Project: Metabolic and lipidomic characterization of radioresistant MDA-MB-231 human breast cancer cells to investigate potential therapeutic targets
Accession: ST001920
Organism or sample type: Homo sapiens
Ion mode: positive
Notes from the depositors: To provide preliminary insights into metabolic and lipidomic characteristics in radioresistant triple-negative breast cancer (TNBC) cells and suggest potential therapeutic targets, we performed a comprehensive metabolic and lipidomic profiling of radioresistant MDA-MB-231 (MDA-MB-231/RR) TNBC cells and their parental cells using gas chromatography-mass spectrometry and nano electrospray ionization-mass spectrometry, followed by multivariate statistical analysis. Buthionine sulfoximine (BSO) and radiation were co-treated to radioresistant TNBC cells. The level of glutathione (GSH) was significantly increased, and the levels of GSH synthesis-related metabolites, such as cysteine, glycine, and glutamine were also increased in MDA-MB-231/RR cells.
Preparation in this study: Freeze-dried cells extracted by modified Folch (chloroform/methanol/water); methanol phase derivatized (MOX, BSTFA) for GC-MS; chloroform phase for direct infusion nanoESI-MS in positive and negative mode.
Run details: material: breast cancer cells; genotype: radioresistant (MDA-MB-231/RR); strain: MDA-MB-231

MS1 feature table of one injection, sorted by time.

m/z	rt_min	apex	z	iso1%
763.1	1.37	1.9e4	-	-
844.8	1.37	1.8e4	-	-
533.2	1.37	2.5e4	-	-
1037.2	1.37	2.2e4	-	-
734.8	1.37	2.1e4	-	-
623.3	1.37	1.9e4	-	-
1038.8	1.37	1.8e4	1	81
733.3	1.38	2.7e4	-	-
820.0	1.38	2.6e4	-	-
606.8	1.38	2.3e4	-	-
985.0	1.38	1.8e4	-	-
804.6	1.38	3.5e4	-	-
610.2	1.38	3.3e4	-	-
594.9	1.38	3.2e4	-	-
730.6	1.38	2.0e4	1	54
818.2	1.38	3.0e4	-	-
641.5	1.38	2.0e4	-	-
792.3	1.38	2.0e4	-	-
783.9	1.38	1.8e4	-	-
789.6	1.39	3.2e4	-	-
718.5	1.39	2.7e4	-	-
819.6	1.39	3.5e4	-	-
833.0	1.39	2.5e4	-	-
895.1	1.39	2.3e4	-	-
592.3	1.39	2.2e4	-	-
766.4	1.39	2.1e4	-	-
812.7	1.39	1.8e4	-	-
611.4	1.39	3.1e4	-	-
576.5	1.39	3.0e4	-	-
768.4	1.39	3.0e4	1	71
775.6	1.39	2.6e4	-	-
1168.5	1.39	2.5e4	-	-
1036.4	1.39	2.2e4	-	-
520.6	1.39	2.1e4	-	-
826.2	1.39	1.8e4	-	-
601.1	1.39	1.8e4	-	-
805.3	1.39	3.0e4	-	-
796.5	1.39	2.4e4	-	-
1034.7	1.39	2.4e4	1	104
835.3	1.39	2.2e4	-	-
1027.0	1.39	2.0e4	-	-
642.8	1.39	1.8e4	-	-
785.1	1.39	2.5e4	-	-
895.3	1.39	2.3e4	-	-
783.6	1.39	2.1e4	-	-
775.8	1.39	1.9e4	-	-
592.9	1.40	3.3e4	-	-
820.8	1.40	2.2e4	-	-
748.4	1.40	2.2e4	-	-
824.6	1.40	2.2e4	-	-
734.2	1.40	2.3e4	1	67
684.0	1.40	2.3e4	-	-
799.1	1.40	2.3e4	-	-
834.8	1.40	2.1e4	-	-
624.0	1.40	2.0e4	-	-
831.4	1.40	2.0e4	-	-
596.3	1.40	1.9e4	-	-
642.1	1.40	1.8e4	-	-
836.4	1.40	1.8e4	-	-
790.2	1.40	2.6e4	1	56
591.0	1.40	2.2e4	-	-
835.9	1.40	1.9e4	-	-
591.9	1.40	1.8e4	-	-
703.4	1.40	3.2e4	-	-
609.4	1.40	3.1e4	-	-
1014.3	1.40	2.7e4	-	-
614.8	1.40	2.5e4	-	-
811.6	1.40	2.2e4	-	-
809.0	1.40	2.2e4	1	80
594.3	1.40	2.1e4	-	-
706.4	1.40	2.0e4	-	-
770.5	1.40	1.9e4	-	-
596.9	1.40	1.9e4	-	-
840.3	1.40	1.8e4	-	-
733.6	1.40	3.0e4	-	-
811.5	1.40	2.5e4	-	-
782.9	1.40	2.3e4	-	-
747.5	1.40	2.1e4	-	-
766.1	1.40	1.9e4	-	-
769.3	1.40	1.9e4	-	-
1036.9	1.41	2.5e4	-	-
1037.6	1.41	2.3e4	-	-
522.0	1.41	1.9e4	-	-
508.6	1.41	3.4e4	-	-
798.6	1.41	2.6e4	-	-
686.1	1.41	2.2e4	-	-
504.6	1.41	2.2e4	-	-
985.8	1.41	2.0e4	-	-
562.7	1.41	1.9e4	-	-
585.1	1.41	2.7e4	-	-
598.3	1.41	1.9e4	-	-
825.8	1.41	1.9e4	-	-
1044.2	1.41	1.9e4	-	-
773.5	1.41	1.8e4	-	-
810.6	1.41	2.5e4	1	78
986.6	1.41	2.2e4	-	-
600.7	1.41	1.9e4	-	-
822.3	1.41	1.8e4	-	-
747.7	1.41	1.8e4	-	-
610.6	1.41	3.4e4	-	-
987.3	1.41	2.3e4	-	-
778.3	1.41	2.0e4	-	-
625.5	1.42	2.2e4	-	-
704.5	1.42	2.1e4	-	-
830.7	1.42	2.0e4	-	-
732.2	1.42	3.2e4	1	43
746.1	1.42	2.3e4	-	-
924.2	1.42	1.9e4	-	-
747.0	1.42	1.8e4	-	-
985.4	1.42	2.9e4	-	-
774.5	1.42	2.5e4	-	-
752.4	1.42	2.2e4	-	-
1009.8	1.42	2.2e4	-	-
830.9	1.42	2.1e4	-	-
1168.4	1.42	2.1e4	1	89
838.0	1.42	2.1e4	-	-
776.4	1.42	2.1e4	-	-
592.8	1.42	3.4e4	-	-
768.5	1.42	3.0e4	-	-
823.0	1.42	2.7e4	-	-
612.2	1.42	2.7e4	-	-
607.9	1.42	2.3e4	-	-
744.4	1.42	2.3e4	-	-
842.3	1.42	2.2e4	-	-
754.4	1.42	1.8e4	-	-
614.2	1.42	2.9e4	-	-
832.2	1.42	2.6e4	-	-
522.6	1.42	2.3e4	-	-
576.5	1.42	2.2e4	-	-
627.1	1.42	2.2e4	-	-
794.4	1.42	1.9e4	-	-
796.6	1.43	2.3e4	-	-
783.4	1.43	2.0e4	-	-
1032.4	1.43	1.9e4	-	-
772.7	1.43	2.3e4	-	-
812.4	1.43	2.1e4	-	-
816.5	1.43	2.9e4	-	-
895.3	1.43	2.2e4	-	-
623.0	1.43	2.2e4	-	-
703.8	1.43	1.9e4	-	-
783.5	1.43	1.9e4	-	-
896.7	1.43	1.9e4	-	-
814.9	1.43	3.0e4	-	-
579.7	1.43	2.2e4	-	-
641.2	1.43	2.0e4	1	67
686.1	1.43	2.0e4	-	-
798.2	1.43	1.8e4	-	-
820.5	1.43	3.1e4	-	-
1014.3	1.43	3.1e4	-	-
819.7	1.43	2.7e4	-	-
585.3	1.43	2.6e4	-	-
610.3	1.43	2.4e4	-	-
592.4	1.43	2.4e4	-	-
1041.4	1.43	2.2e4	1	74
823.9	1.43	2.1e4	-	-
630.8	1.43	1.9e4	-	-
781.6	1.43	1.8e4	-	-
608.7	1.44	3.3e4	-	-
808.6	1.44	3.2e4	-	-
1034.8	1.44	2.3e4	-	-
591.7	1.44	1.9e4	-	-
1073.6	1.44	2.1e4	-	-
639.5	1.44	1.9e4	-	-
734.6	1.44	2.8e4	-	-
833.0	1.44	2.7e4	-	-
564.3	1.44	2.2e4	-	-
752.3	1.44	2.0e4	-	-
730.4	1.44	2.0e4	-	-
598.0	1.44	1.9e4	-	-
617.0	1.44	1.9e4	-	-
578.7	1.44	3.1e4	-	-
810.6	1.44	2.8e4	-	-
768.4	1.44	2.8e4	-	-
744.5	1.44	2.7e4	-	-
613.0	1.44	2.7e4	-	-
706.4	1.44	2.2e4	-	-
809.8	1.44	2.1e4	1	69
1055.6	1.44	2.0e4	-	-
813.0	1.44	1.8e4	-	-
609.2	1.44	3.1e4	-	-
821.7	1.44	2.2e4	-	-
823.3	1.44	2.1e4	-	-
610.4	1.45	2.9e4	-	-
815.6	1.45	2.8e4	-	-
1036.4	1.45	2.4e4	-	-
763.0	1.45	2.0e4	-	-
759.6	1.45	3.4e4	-	-
1036.5	1.45	2.8e4	-	-
895.6	1.45	2.7e4	-	-
624.9	1.45	2.5e4	-	-
716.3	1.45	1.9e4	-	-
775.9	1.45	1.8e4	-	-
590.7	1.45	1.8e4	-	-
818.6	1.45	3.6e4	-	-
578.4	1.45	2.4e4	-	-
895.7	1.45	2.2e4	-	-
1038.4	1.45	1.9e4	-	-
922.0	1.45	1.9e4	-	-
1061.8	1.45	1.8e4	1	80
1009.0	1.45	3.5e4	-	-
